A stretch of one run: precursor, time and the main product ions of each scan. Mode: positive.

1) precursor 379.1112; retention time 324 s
strong (>30%): 165.016 107.047 273.070
medium (5-30%): 181.046 285.070 183.027 153.014 166.015 287.084 163.039

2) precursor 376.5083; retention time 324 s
strong (>30%): 165.014 107.048
medium (5-30%): 285.070 183.026 273.070 181.045 153.016 161.132 166.017 357.269

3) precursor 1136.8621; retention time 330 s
strong (>30%): 640.355 392.186 410.198 491.252 323.167
medium (5-30%): 641.358 120.079 216.131 526.264 904.137

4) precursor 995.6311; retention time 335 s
strong (>30%): 640.356 392.186 323.166 410.196 120.079 129.100 904.133 526.259 641.359 491.250

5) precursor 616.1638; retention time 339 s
strong (>30%): 616.167
medium (5-30%): 557.153 558.157 614.168
weak (<5%): 539.998 559.158 555.159 558.007 475.981 498.145

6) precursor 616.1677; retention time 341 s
strong (>30%): 616.167 557.154
medium (5-30%): 558.156 614.172
weak (<5%): 555.159 559.155 539.997 498.142 556.160

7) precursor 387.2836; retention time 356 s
strong (>30%): 369.273 213.160 145.099
medium (5-30%): 159.114 199.145 370.277 185.130 227.140 239.176 227.176

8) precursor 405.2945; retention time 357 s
strong (>30%): 369.274
medium (5-30%): 213.160 370.277 159.114 145.098 199.146 147.115 337.248 227.140 227.176

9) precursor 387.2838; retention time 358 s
strong (>30%): 369.273 199.145 145.099 213.160
medium (5-30%): 159.114 227.139 185.129 239.175 227.176 370.276

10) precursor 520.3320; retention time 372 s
strong (>30%): 184.070
medium (5-30%): 124.999 185.073 263.231 373.219
weak (<5%): 171.118 337.274 383.245

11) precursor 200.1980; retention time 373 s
strong (>30%): 200.198
medium (5-30%): 102.090 88.074 116.107 74.060 144.132

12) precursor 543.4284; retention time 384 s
strong (>30%): 272.219 90.054
medium (5-30%): 273.222 183.173
weak (<5%): 109.101

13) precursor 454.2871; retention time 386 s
strong (>30%): 313.270
medium (5-30%): 314.272 282.276
weak (<5%): 155.009 283.278

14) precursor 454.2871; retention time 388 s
strong (>30%): 313.270
medium (5-30%): 282.275 314.275
weak (<5%): 283.276 239.232 155.007 98.984

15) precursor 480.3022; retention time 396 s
strong (>30%): 339.285
medium (5-30%): 340.289 308.290
weak (<5%): 265.251 155.008 309.293 341.294

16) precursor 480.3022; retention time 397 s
strong (>30%): 339.285
medium (5-30%): 340.288 308.291
weak (<5%): 309.293 265.249 173.018 121.100 155.008

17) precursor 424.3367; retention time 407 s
strong (>30%): 424.337 85.028
medium (5-30%): 144.100 337.202 355.211 121.099 119.082
weak (<5%): 356.212 422.233 95.083

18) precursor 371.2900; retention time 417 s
strong (>30%): 371.289 147.115 133.099 149.129 161.130 135.115 215.178 121.099 159.115 109.100

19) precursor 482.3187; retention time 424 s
strong (>30%): 341.301
medium (5-30%): 342.306 310.309 155.013 311.308 173.010

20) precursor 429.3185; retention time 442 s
strong (>30%): 429.314 165.089
medium (5-30%): 355.210 371.183 166.094 373.220 356.218 309.279 317.194
weak (<5%): 339.221

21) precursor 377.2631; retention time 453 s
strong (>30%): 377.261 337.202 149.010 338.204 131.000
medium (5-30%): 167.021 319.191 355.212 320.194 112.027

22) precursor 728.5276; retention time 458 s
strong (>30%): 377.262 374.254 374.756
medium (5-30%): 378.265 375.257 337.202 206.122 197.118 243.140

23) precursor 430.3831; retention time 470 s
strong (>30%): 311.291 165.089
medium (5-30%): 312.296 430.389 166.093 331.209 164.985
weak (<5%): 327.156 192.975

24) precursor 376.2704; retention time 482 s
strong (>30%): 339.217 357.228 223.048 149.010 112.028
medium (5-30%): 131.001 167.022 358.233 340.220 93.020

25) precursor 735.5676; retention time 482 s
strong (>30%): 379.279
medium (5-30%): 380.283 376.270 244.148 376.772
weak (<5%): 377.273

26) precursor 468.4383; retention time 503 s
strong (>30%): 187.035
medium (5-30%): 368.347 468.439 188.039 205.047 311.295 369.353 328.318 465.350

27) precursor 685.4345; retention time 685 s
strong (>30%): 685.434
weak (<5%): 190.900

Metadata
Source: Mus musculus
MS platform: impact
Study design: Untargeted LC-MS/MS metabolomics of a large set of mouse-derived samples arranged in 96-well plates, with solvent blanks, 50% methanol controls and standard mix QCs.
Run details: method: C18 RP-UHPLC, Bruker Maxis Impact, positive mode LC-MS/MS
